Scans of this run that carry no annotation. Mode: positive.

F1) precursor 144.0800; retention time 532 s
x = np.array([127.169,126.102,113.024,101.089,129.159,100.001])
intensity = np.array([100.0,18.3,9.8,6.2,5.8,3.5])

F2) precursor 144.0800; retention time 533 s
x = np.array([127.097,99.069,101.035,100.074,113.086])
intensity = np.array([100.0,24.4,6.0,5.1,4.5])

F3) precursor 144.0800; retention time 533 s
x = np.array([127.104,112.109,116.123,102.121,101.031,85.079,128.074,135.164,74.069,113.054])
intensity = np.array([100.0,37.6,13.6,8.4,6.7,6.2,5.3,3.8,3.6,3.2])

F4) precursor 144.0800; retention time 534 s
x = np.array([127.071,117.097,99.091,98.091,126.143,84.112,88.123,100.997])
intensity = np.array([100.0,38.4,21.3,14.9,14.1,8.7,8.0,7.6])

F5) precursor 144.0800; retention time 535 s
x = np.array([127.025,112.094,99.127,116.144,117.131,84.116,101.056,102.048,85.122,118.128,112.962,127.930,74.030])
intensity = np.array([100.0,49.5,27.1,24.2,18.7,7.9,6.9,6.8,5.7,4.8,4.4,4.2,3.2])

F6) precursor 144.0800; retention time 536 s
x = np.array([127.080,112.139,98.137,126.153,101.007,85.013,102.139,128.148,109.104,115.151])
intensity = np.array([100.0,83.3,36.7,22.8,10.0,9.9,8.8,8.2,7.7,3.3])

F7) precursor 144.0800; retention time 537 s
x = np.array([127.105,99.055,112.045,117.076,116.100,126.065,101.104,85.060])
intensity = np.array([100.0,35.1,28.8,15.4,10.1,8.0,7.0,4.5])

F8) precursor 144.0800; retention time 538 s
x = np.array([127.063,112.083,99.136,98.087,126.104,117.149,100.993,102.070,115.050,111.120])
intensity = np.array([100.0,70.8,29.7,24.3,19.1,12.3,7.8,7.0,3.8,3.7])

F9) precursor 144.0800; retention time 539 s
x = np.array([127.032,112.063,99.083,126.146,101.100,117.099,102.110,111.109,115.145,113.049,85.029,128.072,109.131])
intensity = np.array([100.0,46.7,25.2,17.1,9.9,9.1,6.6,5.5,5.3,4.4,4.3,3.5,3.5])

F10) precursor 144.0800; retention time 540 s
x = np.array([127.058,112.143,99.131,126.041,116.123,101.054,102.112,109.123,84.971])
intensity = np.array([100.0,64.7,32.7,21.0,15.1,10.3,8.7,5.1,3.6])

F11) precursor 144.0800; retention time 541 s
x = np.array([127.070,112.091,99.044,98.074,84.074,126.078,100.992,117.113,111.068,85.059,102.110,115.024,113.070,100.098])
intensity = np.array([100.0,61.6,34.1,28.0,27.8,22.8,15.8,6.6,5.8,4.9,4.5,4.4,4.4,3.5])

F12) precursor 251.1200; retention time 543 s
x = np.array([223.033,219.030,233.176,205.017,234.174,207.064,190.973,209.142])
intensity = np.array([100.0,19.2,14.3,9.7,6.5,5.6,4.6,4.2])

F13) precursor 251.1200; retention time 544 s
x = np.array([222.980,218.954,233.085,205.028,206.983,166.074,190.976,234.060,209.070])
intensity = np.array([100.0,20.7,11.7,10.3,6.5,5.8,4.5,3.9,3.7])

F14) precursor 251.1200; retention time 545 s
x = np.array([222.994,218.996,233.126,204.992,191.107,206.992,209.126,166.035,234.129])
intensity = np.array([100.0,23.5,12.6,9.2,4.8,4.7,4.2,4.1,4.0])

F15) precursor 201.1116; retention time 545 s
x = np.array([183.086,129.050,111.054,168.997,155.030,147.111,156.951,170.993,173.081])
intensity = np.array([100.0,92.4,26.7,9.2,6.7,6.2,3.9,3.7,3.7])

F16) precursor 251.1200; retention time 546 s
x = np.array([222.988,219.011,233.181,205.016,206.991,190.853,209.088,166.090,237.010,234.117])
intensity = np.array([100.0,18.2,13.2,7.8,7.2,4.8,4.2,3.5,3.0,3.0])

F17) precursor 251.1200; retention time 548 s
x = np.array([223.007,218.985,233.097,204.974,207.058,190.997,209.077])
intensity = np.array([100.0,18.9,10.1,7.4,5.7,3.8,3.6])

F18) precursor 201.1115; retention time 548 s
x = np.array([183.123,129.078,111.095,169.143,147.079,155.031,173.112,170.958,101.085,157.039])
intensity = np.array([100.0,84.3,26.2,8.3,7.2,5.7,5.1,4.2,4.0,3.5])

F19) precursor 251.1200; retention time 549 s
x = np.array([222.994,218.998,233.100,207.035,204.972,191.035,209.104])
intensity = np.array([100.0,18.6,11.2,7.4,7.4,4.6,3.5])

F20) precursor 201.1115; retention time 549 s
x = np.array([183.082,129.055,111.095,168.998,155.069,147.055,171.083,173.056,157.007,186.077])
intensity = np.array([100.0,89.5,26.6,7.2,7.0,6.2,5.3,5.0,3.6,3.2])

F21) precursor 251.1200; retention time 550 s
x = np.array([223.026,219.018,233.144,204.958,190.972,207.021])
intensity = np.array([100.0,21.4,12.0,9.1,5.5,5.2])

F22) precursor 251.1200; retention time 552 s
x = np.array([223.034,219.025,233.137,204.982,191.095,207.038])
intensity = np.array([100.0,21.6,11.6,7.4,4.7,4.4])

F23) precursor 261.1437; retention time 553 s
x = np.array([244.184,243.175,198.120,229.116,130.141,215.153,148.076])
intensity = np.array([100.0,36.0,28.9,6.3,5.1,4.2,3.2])

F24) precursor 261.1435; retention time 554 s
x = np.array([244.187,243.170,198.116,215.069,229.114,130.155])
intensity = np.array([100.0,36.6,26.8,5.3,5.3,3.9])

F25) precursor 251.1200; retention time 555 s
x = np.array([222.956,219.013,204.964,233.093,207.052,191.073,209.119])
intensity = np.array([100.0,17.2,11.9,11.0,5.8,4.9,3.6])

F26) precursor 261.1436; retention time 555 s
x = np.array([244.147,243.159,198.093,229.096,130.128,215.147,217.117])
intensity = np.array([100.0,40.4,28.1,6.9,5.6,5.0,3.0])

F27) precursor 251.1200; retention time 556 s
x = np.array([222.967,218.969,204.989,233.133,207.019,191.062,209.056])
intensity = np.array([100.0,16.1,10.6,10.3,5.3,5.0,3.2])

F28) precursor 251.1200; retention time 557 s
x = np.array([223.021,218.987,205.030,233.105,206.987,190.966,209.104])
intensity = np.array([100.0,16.3,10.7,9.1,5.9,4.4,4.2])

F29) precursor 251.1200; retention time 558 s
x = np.array([222.997,218.962,204.968,233.084,190.962,208.996,206.996])
intensity = np.array([100.0,16.2,10.5,9.3,5.5,4.5,4.5])

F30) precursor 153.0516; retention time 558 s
x = np.array([121.052,135.074,125.082,111.148,107.084,136.022,139.044,123.087,95.100,97.095,83.083])
intensity = np.array([100.0,69.6,34.4,12.6,9.5,9.3,8.8,6.3,4.4,4.0,3.6])

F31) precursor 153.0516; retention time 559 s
x = np.array([121.075,135.067,125.059,111.089,107.095,93.102,95.126,138.986,109.080,136.099,122.995,97.134,83.074])
intensity = np.array([100.0,69.2,33.3,14.3,12.1,9.0,7.9,7.7,7.3,6.8,4.3,4.2,4.0])

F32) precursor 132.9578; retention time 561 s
x = np.array([88.992,101.036,87.052,88.061,89.995,91.073])
intensity = np.array([100.0,59.2,13.1,5.6,3.9,3.8])

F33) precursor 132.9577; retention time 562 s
x = np.array([89.012,101.058,105.074,87.058,86.108,88.059,115.122,90.026])
intensity = np.array([100.0,60.0,20.5,13.9,7.9,7.4,4.4,4.2])

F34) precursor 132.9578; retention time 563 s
x = np.array([88.977,101.058,105.087,88.078,90.101,115.094])
intensity = np.array([100.0,68.6,13.9,8.2,4.9,4.7])

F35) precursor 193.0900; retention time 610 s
x = np.array([165.098,175.110,147.092,149.105,151.077,121.097,93.114,119.123,107.143,105.118,161.036,91.125,133.107,131.138,129.115,123.134,137.103,79.082])
intensity = np.array([100.0,48.6,42.1,36.8,30.1,16.7,14.5,12.0,9.2,8.3,7.6,7.0,5.6,5.5,4.5,3.8,3.6,3.1])

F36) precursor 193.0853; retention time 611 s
x = np.array([165.077,175.124,147.117,149.133,151.078,121.145,161.085,91.118,133.124,131.148,129.116])
intensity = np.array([100.0,54.4,42.6,34.8,28.7,15.4,8.5,6.9,5.8,5.3,4.7])

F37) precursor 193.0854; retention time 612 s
x = np.array([165.028,175.059,147.056,149.096,151.033,121.088,93.080,119.103,161.040,133.046,131.130,129.123,157.070,69.050,123.163])
intensity = np.array([100.0,58.3,45.8,31.3,28.2,16.2,13.6,13.1,9.2,7.6,6.9,4.3,3.5,3.5,3.0])

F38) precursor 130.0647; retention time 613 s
x = np.array([84.100,87.046,113.114,86.082,85.122,99.058,98.119,70.064,101.130,100.056])
intensity = np.array([100.0,28.7,11.7,10.0,9.8,9.3,8.6,7.7,6.9,3.6])

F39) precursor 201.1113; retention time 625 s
x = np.array([183.109,129.063,111.116,147.085,173.058,169.147,159.180,145.142,155.129,171.086])
intensity = np.array([100.0,90.1,24.2,7.0,6.9,6.3,4.1,3.9,3.1,3.1])

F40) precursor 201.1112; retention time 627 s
x = np.array([183.105,129.016,111.082,173.061,147.116,159.138,169.086,101.050,155.184])
intensity = np.array([100.0,78.7,23.1,7.7,7.0,5.0,4.5,4.5,3.1])

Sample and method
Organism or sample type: Homo sapiens
MS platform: LTQ Orbitrap Velos (Thermo Scientific)
Material: maternal plasma
Study: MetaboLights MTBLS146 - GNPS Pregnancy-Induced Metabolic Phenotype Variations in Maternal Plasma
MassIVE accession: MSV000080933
